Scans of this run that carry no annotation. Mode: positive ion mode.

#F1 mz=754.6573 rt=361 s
Ion m/z = 57.0707 74.0971 303.3202
I(rel) = 0.143 1.000 0.047

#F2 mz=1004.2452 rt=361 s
Ion m/z = 74.0970 183.1622 589.7673 1004.2421
I(rel) = 0.132 0.171 0.067 1.000

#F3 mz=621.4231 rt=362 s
Ion m/z = 74.0971 147.1857 183.1624 185.1595
I(rel) = 1.000 0.090 0.546 0.120

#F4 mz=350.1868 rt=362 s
Ion m/z = 74.0971 96.0789 132.0552 220.2754
I(rel) = 1.000 0.197 0.668 0.066

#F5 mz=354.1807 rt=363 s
Ion m/z = 74.0970 80.9478 82.9451 96.0787 132.0549 134.0522 217.7441 217.7702 245.8414 303.3168
I(rel) = 1.000 0.051 0.056 0.161 0.179 0.378 0.131 0.249 0.051 0.055

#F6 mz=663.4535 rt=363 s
Ion m/z = 57.0706 74.0972 217.9442 327.0784 383.1408 439.2036 495.2663 551.3288 607.3936
I(rel) = 0.237 0.088 0.049 0.355 0.399 0.544 1.000 0.396 0.103

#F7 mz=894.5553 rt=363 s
Ion m/z = 74.0971 147.1861 183.1625 185.1595 201.2439 292.2286 303.3274 401.2895 403.2932 720.3626
I(rel) = 0.896 0.158 1.000 0.363 0.061 0.073 0.159 0.101 0.263 0.053

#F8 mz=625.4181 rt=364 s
Ion m/z = 74.0971 147.1859 183.1627 185.1595 303.3391
I(rel) = 1.000 0.105 0.260 0.354 0.057

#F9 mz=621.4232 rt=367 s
Ion m/z = 74.0971 147.1858 183.1625 185.1594
I(rel) = 1.000 0.107 0.599 0.138

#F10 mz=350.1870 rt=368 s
Ion m/z = 74.0971 96.0788 132.0552 218.0702 218.0959
I(rel) = 1.000 0.180 0.726 0.084 0.045

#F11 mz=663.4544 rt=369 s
Ion m/z = 57.0706 74.0970 217.9664 327.0784 383.1408 439.2035 495.2663 551.3293 607.3950 663.4598
I(rel) = 0.244 0.053 0.076 0.392 0.493 0.615 1.000 0.342 0.074 0.044

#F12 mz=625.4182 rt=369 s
Ion m/z = 74.0971 75.1003 147.1861 183.1624 185.1595
I(rel) = 1.000 0.041 0.076 0.185 0.285

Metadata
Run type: pooled QC
Study: ChemProp2-Xenobiotic Metabolism
Accession: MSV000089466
